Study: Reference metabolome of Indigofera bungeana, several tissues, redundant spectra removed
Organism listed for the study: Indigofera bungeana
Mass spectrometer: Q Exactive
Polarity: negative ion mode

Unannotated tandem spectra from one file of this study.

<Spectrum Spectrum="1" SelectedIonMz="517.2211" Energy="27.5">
<mzs>59.0126 61.9870 71.0126 71.0490 73.0281 83.0125 85.0282 87.0077 89.0230 101.0233 111.0074 113.0233 119.0340 125.0232 137.0234 143.0338 161.0233 165.0178 209.0456 303.0852 333.0984 337.2377 355.1183 355.2477 397.1302 427.1382 457.2769 517.2229</mzs>
<intensities>999 55 426 102 127 61 263 62 188 288 54 146 86 101 72 50 50 82 57 70 66 54 149 128 363 69 53 141</intensities>
</Spectrum>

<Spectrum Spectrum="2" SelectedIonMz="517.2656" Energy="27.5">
<mzs>57.0332 59.0125 71.0126 73.0282 83.0125 85.0282 89.0232 95.0126 99.0439 101.0232 113.0232 116.9274 119.0337 125.0234 161.0448 313.0726 373.2242 415.2326 517.2620</mzs>
<intensities>392 999 148 62 35 62 65 20 351 180 62 36 27 197 34 48 102 39 56</intensities>
</Spectrum>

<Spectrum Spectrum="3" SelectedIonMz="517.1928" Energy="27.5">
<mzs>57.0333 59.0125 71.0125 72.9918 75.0075 85.0283 87.0076 89.0232 95.0126 99.0076 103.0026 113.0234 115.0024 117.0184 125.0234 129.0184 161.0238 161.0963 175.0243 187.1124 205.1228 207.0511 249.0613 267.0721 268.0762 457.1733 499.1826 517.1924</mzs>
<intensities>48 303 241 40 140 284 108 66 68 104 32 349 28 28 77 32 29 34 26 26 30 27 167 806 33 36 26 999</intensities>
</Spectrum>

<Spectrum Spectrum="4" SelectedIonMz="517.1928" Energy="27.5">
<mzs>55.0175 57.0332 59.0125 71.0126 72.9919 75.0075 85.0283 87.0075 89.0232 95.0129 99.0077 113.0233 115.0025 129.0183 161.0965 161.1326 175.0240 187.1124 189.0913 207.0504 249.0613 267.0721 268.0753 341.1603 455.1911 457.1706 499.1826 517.1925</mzs>
<intensities>21 73 361 295 61 187 344 126 83 59 106 440 34 26 30 29 29 33 25 25 195 855 35 22 24 24 44 999</intensities>
</Spectrum>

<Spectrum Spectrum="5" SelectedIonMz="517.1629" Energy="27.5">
<mzs>59.0124 71.0125 72.0078 85.0282 89.0344 115.0139 132.0405 175.0235 175.0466 341.1100</mzs>
<intensities>29 22 201 31 999 69 575 22 188 20</intensities>
</Spectrum>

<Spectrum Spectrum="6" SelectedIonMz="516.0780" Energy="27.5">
<mzs>59.0126 65.0020 83.0126 107.0127 113.0235 125.0231 151.0028 160.0396 161.0235 163.0030 169.0135 178.9979 188.0341 214.0139 255.0303 267.0300 271.0244 273.0399 285.0409 294.0415 295.0237 300.0274 301.0342 313.0352 322.0354 340.0461 341.0503 516.0770</mzs>
<intensities>29 32 29 72 26 29 268 64 50 41 27 156 42 38 63 42 111 37 63 33 57 423 119 211 131 999 79 106</intensities>
</Spectrum>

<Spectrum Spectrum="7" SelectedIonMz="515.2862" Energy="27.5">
<mzs>57.0332 59.0125 61.9871 71.0125 73.0282 83.0127 85.0283 89.0232 99.0442 101.0232 111.0078 113.0234 119.0340 125.0235 129.0183 143.0343 161.0446 179.0561 205.0349 437.2549 455.2645 515.2845</mzs>
<intensities>42 999 21 134 41 22 132 96 30 119 32 65 50 48 47 20 51 29 21 31 125 105</intensities>
</Spectrum>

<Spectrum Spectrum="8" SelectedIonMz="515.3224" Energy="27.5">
<mzs>59.0125 279.2330</mzs>
<intensities>999 48</intensities>
</Spectrum>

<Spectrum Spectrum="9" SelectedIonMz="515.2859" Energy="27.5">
<mzs>55.0176 57.0332 59.0125 71.0125 72.9917 73.0282 83.0126 85.0282 87.0074 89.0232 95.0127 97.0283 99.0076 101.0232 113.0233 115.0390 119.0339 125.0237 131.0338 143.0340 149.0446 161.0447 179.0553 191.0560 233.0659 293.2122 383.2453 515.2861</mzs>
<intensities>73 68 828 999 49 360 136 383 77 882 61 43 185 934 440 35 395 81 150 114 221 171 153 58 65 54 57 509</intensities>
</Spectrum>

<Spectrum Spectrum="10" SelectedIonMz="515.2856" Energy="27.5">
<mzs>58.0046 59.0125 71.0126 72.9919 73.0282 83.0127 85.0282 87.0076 89.0232 90.0264 95.0127 99.0077 101.0233 113.0234 119.0339 125.0235 131.0338 149.0447 161.0444 171.1026 179.0555 191.0558 251.0768 253.0923 275.2002 279.1964 293.2111 515.2863</mzs>
<intensities>37 794 742 30 177 52 112 38 999 27 31 280 456 179 159 51 185 464 56 28 32 153 29 33 27 164 74 159</intensities>
</Spectrum>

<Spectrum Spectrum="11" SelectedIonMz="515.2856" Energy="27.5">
<mzs>55.0174 57.0332 59.0125 71.0126 72.9915 73.0282 75.0077 83.0126 83.0490 85.0282 87.0074 89.0232 95.0128 99.0077 101.0232 111.0078 113.0234 119.0344 125.0234 127.0391 129.0184 139.0753 151.1126 161.0443 205.0354 309.2443 471.2890 515.2859</mzs>
<intensities>38 77 536 352 26 110 28 91 24 488 34 166 35 41 245 131 138 70 64 79 176 26 30 43 104 43 30 999</intensities>
</Spectrum>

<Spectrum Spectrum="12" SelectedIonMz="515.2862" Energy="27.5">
<mzs>55.0176 57.0332 59.0125 61.9871 71.0125 72.9919 73.0282 83.0126 85.0283 87.0076 89.0232 95.0127 97.0282 99.0076 101.0233 113.0233 119.0339 125.0233 131.0345 143.0341 149.0447 159.0293 161.0447 205.0345 383.2439 384.2469 395.1500 515.2861</mzs>
<intensities>44 46 306 24 726 26 246 89 301 32 231 51 36 122 441 268 35 63 37 34 52 54 342 22 348 37 38 999</intensities>
</Spectrum>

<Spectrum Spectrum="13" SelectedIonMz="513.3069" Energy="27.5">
<mzs>59.0125 277.2168</mzs>
<intensities>999 38</intensities>
</Spectrum>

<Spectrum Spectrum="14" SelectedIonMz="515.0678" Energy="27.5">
<mzs>83.0125 95.0126 111.0077 123.0076 125.0234 136.9871 139.0028 140.0100 141.0185 154.9977 166.9978 168.0054 169.0135 182.9926 184.0010 185.0080 211.0244 271.0456 301.0569 303.0726 313.0563 329.0495 331.0676 347.0622 453.0664 471.0783 497.0580 515.0663</mzs>
<intensities>173 158 707 230 932 58 983 93 108 86 685 132 999 180 147 214 144 222 75 97 269 183 237 213 154 78 100 115</intensities>
</Spectrum>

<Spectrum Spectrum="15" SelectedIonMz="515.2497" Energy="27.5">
<mzs>55.0176 57.0332 59.0125 71.0125 73.0283 81.0335 83.0126 85.0282 89.0232 99.0077 99.0439 101.0233 113.0232 125.0234 143.0341 161.0450 209.1543 353.1956 371.2072 372.2119 413.2188 515.2500</mzs>
<intensities>20 762 999 205 70 22 55 120 43 44 822 303 81 352 24 67 31 43 314 24 65 45</intensities>
</Spectrum>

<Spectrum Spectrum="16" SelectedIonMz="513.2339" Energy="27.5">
<mzs>57.0332 59.0125 71.0125 72.9919 73.0282 83.0126 85.0284 89.0231 99.0440 101.0232 113.0233 113.0596 119.0339 121.0280 123.0441 125.0233 137.0233 137.0958 143.0340 149.0445 150.0315 155.1066 161.0447 165.0545 179.0555 263.0771 317.1024 469.2040</mzs>
<intensities>789 999 391 64 325 120 97 196 860 536 220 39 104 39 192 584 36 58 91 44 65 40 215 54 69 37 52 74</intensities>
</Spectrum>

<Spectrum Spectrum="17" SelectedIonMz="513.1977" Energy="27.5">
<mzs>57.0333 59.0125 69.9351 71.0125 73.0283 85.0283 87.0074 89.0232 101.0232 113.0233 125.0234 131.0340 143.0341 148.0520 149.0552 161.0446 163.0756 164.0788 205.0714 471.1874 472.1919 513.2048</mzs>
<intensities>29 310 25 147 54 64 26 33 91 75 32 22 36 999 52 116 940 43 34 202 30 23</intensities>
</Spectrum>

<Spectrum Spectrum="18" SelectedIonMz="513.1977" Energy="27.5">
<mzs>57.0332 59.0125 71.0125 73.0282 83.0126 85.0281 87.0072 89.0231 95.0126 99.0439 101.0232 113.0231 119.0337 123.0441 125.0233 131.0335 137.0957 143.0340 145.0285 148.0518 151.0390 161.0448 163.0757 165.0546 177.0189 179.0553 469.2069 471.1855</mzs>
<intensities>683 999 354 206 98 58 43 158 35 603 415 188 80 65 450 39 60 77 74 115 36 156 146 34 49 60 213 45</intensities>
</Spectrum>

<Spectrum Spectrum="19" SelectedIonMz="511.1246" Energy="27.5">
<mzs>57.0332 59.0125 83.0124 105.0333 109.0286 121.0284 125.0234 126.0269 137.0236 138.0308 139.0391 149.0236 151.0394 161.0236 164.0471 165.0185 167.0339 169.0133 177.0550 179.0349 190.0261 205.0501 208.0374 223.0609 287.0549 305.0665 306.0699 345.0977</mzs>
<intensities>146 63 44 25 56 28 999 37 180 29 39 37 26 342 31 163 50 26 33 41 35 29 37 98 31 320 27 38</intensities>
</Spectrum>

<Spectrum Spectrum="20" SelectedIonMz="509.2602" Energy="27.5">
<mzs>55.0176 57.0333 59.0125 61.9871 71.0125 72.9919 73.0282 75.0075 78.9579 83.0128 85.0283 87.0076 89.0232 95.0126 99.0076 101.0232 111.0081 113.0234 115.0027 117.0182 119.0339 125.0232 149.0448 157.0133 161.0450 175.0241 333.2304 509.2606</mzs>
<intensities>18 59 156 10 252 38 42 254 54 29 296 70 69 34 87 93 12 272 19 13 10 15 10 13 21 37 19 999</intensities>
</Spectrum>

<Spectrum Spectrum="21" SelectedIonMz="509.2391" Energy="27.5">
<mzs>55.0176 57.0333 58.0047 59.0125 71.0126 72.9917 73.0282 83.0127 85.0283 89.0232 95.0127 97.0285 99.0076 101.0233 113.0233 119.0341 125.0234 131.0340 143.0340 149.0446 161.0448 179.0554 191.0553 221.0658 251.0770 300.0273 377.1976 509.2396</mzs>
<intensities>35 47 32 761 867 39 263 78 272 999 45 35 333 702 256 119 90 229 49 894 142 67 187 47 86 38 48 273</intensities>
</Spectrum>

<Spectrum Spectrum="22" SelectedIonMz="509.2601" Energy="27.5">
<mzs>55.0175 57.0334 59.0125 61.9870 71.0126 72.9920 73.0283 75.0075 78.9579 83.0126 85.0282 87.0076 89.0233 95.0126 97.0284 99.0077 101.0232 112.0154 113.0233 115.0023 117.0182 125.0235 149.0444 175.0242 209.1179 225.1130 333.2302 509.2605</mzs>
<intensities>16 39 238 34 257 43 42 277 68 42 329 61 63 33 16 106 95 14 307 22 16 28 22 41 17 15 20 999</intensities>
</Spectrum>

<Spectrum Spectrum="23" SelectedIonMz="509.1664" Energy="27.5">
<mzs>59.0124 71.0125 75.0075 83.0125 85.0281 107.0127 111.0076 113.0234 121.0283 123.0077 125.0234 139.0026 140.0103 151.0028 153.0184 168.0053 169.0135 178.9978 180.0783 195.1021 233.0451 261.0410 287.0195 289.0354 313.0564 315.0129 333.0226 509.1663</mzs>
<intensities>33 34 19 18 26 90 19 42 37 122 346 50 31 93 22 41 419 54 155 42 49 33 29 27 114 69 131 999</intensities>
</Spectrum>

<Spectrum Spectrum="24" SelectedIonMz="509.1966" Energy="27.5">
<mzs>59.0124 78.9577 93.0334 108.0206 117.0335 119.0493 123.0439 133.0287 157.0280 209.1181 235.0756 237.0553 250.0628 251.0707 263.0715 264.0768 359.1295 370.1200 373.1448 385.1448 386.1480 415.1556</mzs>
<intensities>58 31 161 62 101 139 99 34 22 26 22 60 85 95 480 67 79 43 113 999 103 47</intensities>
</Spectrum>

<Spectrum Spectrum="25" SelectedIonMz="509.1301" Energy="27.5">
<mzs>57.0331 59.0125 71.0126 75.0074 85.0282 95.0126 101.0233 107.0127 111.0078 113.0233 123.0077 125.0234 126.0267 135.0444 136.0516 139.0028 140.0106 141.0184 151.0029 168.0057 169.0135 170.0169 181.0500 183.0289 195.0657 313.0565 491.1181 509.1302</mzs>
<intensities>17 85 57 22 51 18 19 88 26 35 114 497 15 48 17 38 36 22 111 42 616 24 15 17 153 142 79 999</intensities>
</Spectrum>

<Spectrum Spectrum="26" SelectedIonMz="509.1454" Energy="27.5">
<mzs>57.0332 59.0126 83.0126 109.0285 111.0078 125.0234 137.0235 145.0286 149.0235 150.0313 159.0443 161.0237 161.0597 165.0184 183.0440 185.0602 187.0397 201.0553 203.0706 227.0712 241.0505 253.0502 271.0612 341.2328 359.1139 465.1551 491.1328 509.1443</mzs>
<intensities>172 49 147 100 45 999 886 270 122 88 156 58 84 72 46 74 87 68 69 55 108 188 330 43 99 91 55 73</intensities>
</Spectrum>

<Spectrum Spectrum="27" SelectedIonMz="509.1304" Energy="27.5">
<mzs>71.0125 81.0334 83.0126 85.0646 107.0127 109.0647 111.0441 123.0076 125.0234 151.0028 151.0756 168.0054 169.0134 195.0657 196.0692 211.0243 219.0657 271.0457 313.0565 509.1300</mzs>
<intensities>26 46 19 17 38 28 45 32 407 32 347 23 370 752 36 67 68 46 185 999</intensities>
</Spectrum>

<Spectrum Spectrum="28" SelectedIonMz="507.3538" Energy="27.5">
<mzs>55.0176 57.0333 59.0125 71.0126 72.9920 73.0282 75.0075 83.0126 85.0283 87.0074 89.0232 95.0126 97.0284 99.0077 101.0232 111.0077 113.0233 119.0340 125.0232 129.0181 143.0341 159.0292 161.0447 297.0404 299.2581 345.3008 346.3046 507.3537</mzs>
<intensities>55 73 293 603 26 215 31 103 319 39 88 56 19 88 472 45 269 30 16 16 25 69 243 16 18 138 17 999</intensities>
</Spectrum>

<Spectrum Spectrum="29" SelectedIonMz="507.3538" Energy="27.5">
<mzs>55.0176 57.0333 58.0047 59.0125 71.0125 72.9918 73.0282 78.9578 83.0126 85.0283 87.0076 89.0232 95.0126 99.0076 101.0233 113.0234 119.0340 125.0233 131.0342 143.0338 159.0288 161.0447 171.1381 179.0554 343.2851 345.3009 346.3043 507.3537</mzs>
<intensities>55 77 45 665 999 57 214 51 117 389 78 461 64 93 672 392 234 27 27 66 61 270 28 93 32 704 60 615</intensities>
</Spectrum>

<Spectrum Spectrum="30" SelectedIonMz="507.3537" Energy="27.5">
<mzs>55.0176 57.0333 59.0125 71.0126 72.9918 73.0282 75.0075 83.0126 85.0283 87.0074 89.0232 95.0127 99.0076 101.0233 109.0283 111.0076 113.0233 119.0340 125.0234 143.0340 159.0289 161.0446 211.1332 285.0405 315.0878 345.1344 345.3014 507.3538</mzs>
<intensities>46 50 392 686 33 196 36 92 326 35 194 63 88 460 59 44 295 51 37 36 51 227 60 39 38 151 125 999</intensities>
</Spectrum>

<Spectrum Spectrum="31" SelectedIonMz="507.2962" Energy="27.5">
<mzs>117.0335 119.0492 121.0284 145.0286 146.0320 163.0392 287.2229 415.2491 416.2536 433.2594 434.2616 507.2964</mzs>
<intensities>190 320 37 999 49 218 80 160 29 212 31 638</intensities>
</Spectrum>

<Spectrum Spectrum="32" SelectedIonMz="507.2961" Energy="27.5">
<mzs>117.0335 119.0492 121.0285 145.0286 146.0320 163.0392 287.2227 415.2488 416.2526 433.2594 434.2635 507.2963</mzs>
<intensities>213 334 40 999 40 220 75 153 22 197 25 598</intensities>
</Spectrum>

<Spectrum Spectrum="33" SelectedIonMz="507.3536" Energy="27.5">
<mzs>55.0175 57.0333 58.0046 59.0125 71.0126 72.9918 73.0282 83.0126 85.0283 87.0074 89.0232 95.0127 99.0076 101.0232 113.0233 119.0339 125.0234 131.0340 143.0340 159.0293 161.0448 171.1383 179.0552 345.3008 346.3032 507.3537</mzs>
<intensities>38 53 37 911 999 67 152 86 309 50 671 78 66 639 424 325 21 43 77 41 233 32 100 508 53 498</intensities>
</Spectrum>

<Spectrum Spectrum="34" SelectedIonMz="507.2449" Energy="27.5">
<mzs>59.0125 71.0125 85.0282 89.0231 101.0233 183.1384 211.1334 212.1367 253.0925 303.1222 345.0620 447.2232</mzs>
<intensities>134 37 21 25 30 54 999 69 129 23 23 34</intensities>
</Spectrum>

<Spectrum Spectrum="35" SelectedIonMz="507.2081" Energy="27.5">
<mzs>57.0333 59.0125 69.0332 71.0125 72.9918 73.0281 75.0074 83.0124 85.0282 87.0075 89.0232 95.0127 99.0075 101.0233 111.0075 113.0233 115.0026 117.0182 125.0234 157.0133 161.0450 175.0236 193.0347 201.1127 301.0364 447.1887 465.1983 507.2083</mzs>
<intensities>77 395 16 298 59 44 346 46 373 92 76 57 152 74 43 378 18 25 42 36 18 53 20 44 18 51 67 999</intensities>
</Spectrum>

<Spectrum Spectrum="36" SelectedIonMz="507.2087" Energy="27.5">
<mzs>57.0332 59.0125 71.0126 72.9919 73.0283 75.0075 83.0126 85.0283 87.0076 89.0232 95.0127 99.0077 101.0233 109.0286 113.0234 115.0027 123.0078 125.0232 149.0235 175.0243 192.0420 207.0656 289.1651 345.0979 403.1981 477.1410 492.1645 507.2045</mzs>
<intensities>48 320 267 46 44 326 31 313 85 35 64 112 68 26 308 25 37 29 80 42 26 32 34 56 36 35 67 999</intensities>
</Spectrum>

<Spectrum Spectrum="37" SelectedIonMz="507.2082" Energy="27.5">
<mzs>55.0175 57.0332 59.0125 71.0125 72.9917 73.0282 75.0074 83.0126 85.0282 87.0075 89.0231 95.0126 99.0075 101.0233 109.0282 111.0076 113.0233 115.0025 117.0183 125.0233 129.0184 157.0137 161.0448 175.0243 289.1652 403.1972 447.1873 507.2080</mzs>
<intensities>19 69 464 321 66 68 396 40 438 120 30 52 140 73 23 17 467 28 23 22 25 26 31 47 40 44 16 999</intensities>
</Spectrum>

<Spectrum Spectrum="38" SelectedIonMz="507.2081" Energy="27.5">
<mzs>57.0333 59.0125 71.0125 72.9918 73.0281 75.0075 83.0126 85.0283 87.0075 89.0231 95.0126 99.0075 101.0233 107.0128 108.0441 111.0076 113.0233 123.0078 125.0234 134.0362 150.0551 151.0026 169.0134 175.0243 313.0565 335.0623 464.1194 507.2080</mzs>
<intensities>57 158 262 43 40 268 49 301 82 45 56 102 62 32 89 62 317 40 257 37 33 34 334 35 164 44 179 999</intensities>
</Spectrum>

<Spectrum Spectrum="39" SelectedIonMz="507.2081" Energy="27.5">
<mzs>55.0176 57.0332 59.0125 68.9968 71.0125 72.9918 73.0282 75.0075 83.0126 85.0282 87.0075 89.0232 95.0127 99.0076 101.0233 113.0233 114.0267 115.0025 117.0182 119.0339 125.0235 129.0183 157.0132 173.0447 175.0240 403.1980 447.1864 507.2082</mzs>
<intensities>14 63 509 16 361 75 51 480 41 439 112 95 44 152 80 443 14 38 26 31 16 16 23 24 48 32 15 999</intensities>
</Spectrum>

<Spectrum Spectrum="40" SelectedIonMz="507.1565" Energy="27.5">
<mzs>59.0125 69.8867 70.0083 71.0127 75.0075 78.9579 85.0284 87.0075 96.9587 96.9686 99.0077 103.0029 105.0183 115.0026 129.0187 165.0396</mzs>
<intensities>24 102 23 56 286 44 20 97 39 74 23 22 136 27 41 999</intensities>
</Spectrum>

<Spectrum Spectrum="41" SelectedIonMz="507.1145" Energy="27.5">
<mzs>57.0332 59.0125 71.0125 73.0283 75.0075 83.0126 85.0283 87.0076 89.0231 99.0077 101.0233 107.0129 111.0079 113.0233 115.0026 123.0079 125.0234 134.0363 137.0234 149.0602 150.0314 151.0029 169.0135 178.0267 179.0341 193.0501 313.0567 507.1140</mzs>
<intensities>51 190 356 57 299 60 396 86 64 117 76 112 70 357 53 89 708 260 75 102 53 90 937 223 54 331 602 999</intensities>
</Spectrum>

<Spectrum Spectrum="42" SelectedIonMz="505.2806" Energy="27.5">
<mzs>59.0124 78.9578 117.0335 119.0492 121.0283 145.0286 146.0317 152.9949 163.0392 285.2072 300.0271 413.2332 431.2437 505.2808</mzs>
<intensities>21 137 226 321 47 999 34 223 221 89 27 145 187 567</intensities>
</Spectrum>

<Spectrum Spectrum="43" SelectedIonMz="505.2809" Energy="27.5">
<mzs>59.0125 78.9578 96.9683 117.0335 119.0492 121.0285 145.0286 146.0318 152.9949 163.0393 171.0054 285.2073 300.0277 413.2333 414.2359 431.2438 505.2807</mzs>
<intensities>25 333 40 236 341 46 999 46 599 239 32 82 23 152 20 179 599</intensities>
</Spectrum>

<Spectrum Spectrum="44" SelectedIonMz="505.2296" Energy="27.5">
<mzs>55.0175 57.0333 59.0125 71.0126 72.9918 73.0281 75.0075 83.0127 85.0283 87.0076 89.0232 95.0126 99.0076 101.0232 113.0233 119.0335 125.0235 161.0446 167.0342 175.0242 255.0294 271.0250 286.0851 300.0280 301.0364 301.1078 373.2614 505.2293</mzs>
<intensities>22 55 204 297 61 40 326 40 373 95 64 45 113 93 348 25 22 21 21 41 21 62 22 82 37 80 27 999</intensities>
</Spectrum>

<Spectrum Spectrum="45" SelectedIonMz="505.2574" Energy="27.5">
<mzs>78.9578 96.9685 117.0336 119.0492 145.0286 152.9950 163.0392 171.0057 285.2068 300.0276 413.2338 431.2437</mzs>
<intensities>548 68 67 82 256 999 57 47 21 22 33 47</intensities>
</Spectrum>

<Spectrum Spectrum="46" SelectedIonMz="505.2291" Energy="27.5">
<mzs>59.0125 71.0125 73.0282 83.0127 85.0282 87.0077 89.0232 101.0233 113.0233 119.0337 125.0233 161.0446 195.0653 209.1177 210.1213 235.0825 253.0927 271.0252 300.0269 301.0347 343.0818 343.2860</mzs>
<intensities>288 167 43 22 89 23 85 118 71 37 22 48 25 999 69 25 96 47 77 36 24 36</intensities>
</Spectrum>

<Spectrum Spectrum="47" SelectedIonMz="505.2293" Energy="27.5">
<mzs>55.0172 57.0328 59.0125 71.0125 72.9919 73.0282 83.0126 85.0283 89.0232 95.0124 99.0076 101.0233 113.0233 119.0339 125.0230 143.0339 159.0296 161.0447 179.0551 185.1543 209.1178 210.1212 253.0929 255.0296 271.0241 300.0277 301.0355 343.2856</mzs>
<intensities>31 29 478 426 35 97 58 192 155 40 55 331 180 83 23 35 35 121 23 28 999 53 115 35 65 102 36 156</intensities>
</Spectrum>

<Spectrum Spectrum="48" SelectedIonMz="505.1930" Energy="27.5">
<mzs>59.0125 71.0125 115.0027 134.0361 149.0081 149.0233 150.0316 151.0380 161.0234 165.0547 166.0584 176.0470 179.0343 180.0389 191.0708 194.0578 195.0629 209.0814 210.0844</mzs>
<intensities>919 29 26 21 21 23 45 34 124 47 26 104 210 20 48 349 26 999 52</intensities>
</Spectrum>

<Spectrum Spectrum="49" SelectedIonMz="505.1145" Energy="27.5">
<mzs>121.0285 122.0320 152.9947 181.0655 197.0602 225.0546 300.0281 313.0718 417.0980 505.1119</mzs>
<intensities>999 35 21 35 31 23 28 53 98 56</intensities>
</Spectrum>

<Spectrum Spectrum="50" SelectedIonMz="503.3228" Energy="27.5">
<mzs>55.0176 57.0333 59.0125 71.0126 72.9917 73.0282 83.0126 85.0283 87.0076 89.0232 95.0125 97.0281 99.0077 101.0233 111.0075 113.0233 119.0339 125.0235 143.0341 159.0288 161.0447 269.0458 284.0688 299.0919 305.2481 341.2698 467.2995 503.3229</mzs>
<intensities>91 64 519 850 47 283 112 476 33 193 70 26 108 588 78 372 82 35 34 60 244 76 36 90 24 118 53 999</intensities>
</Spectrum>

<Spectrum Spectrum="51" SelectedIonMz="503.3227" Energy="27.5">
<mzs>55.0175 57.0333 59.0125 71.0125 72.9917 73.0282 75.0077 83.0126 85.0283 87.0076 89.0232 95.0128 97.0646 99.0076 101.0232 111.0075 113.0234 119.0340 125.0234 129.0183 143.0339 159.0291 161.0448 293.2495 305.2491 341.2694 467.3016 503.3228</mzs>
<intensities>79 65 999 753 45 244 24 147 440 64 122 57 39 110 627 94 320 45 34 27 24 80 192 35 37 243 55 924</intensities>
</Spectrum>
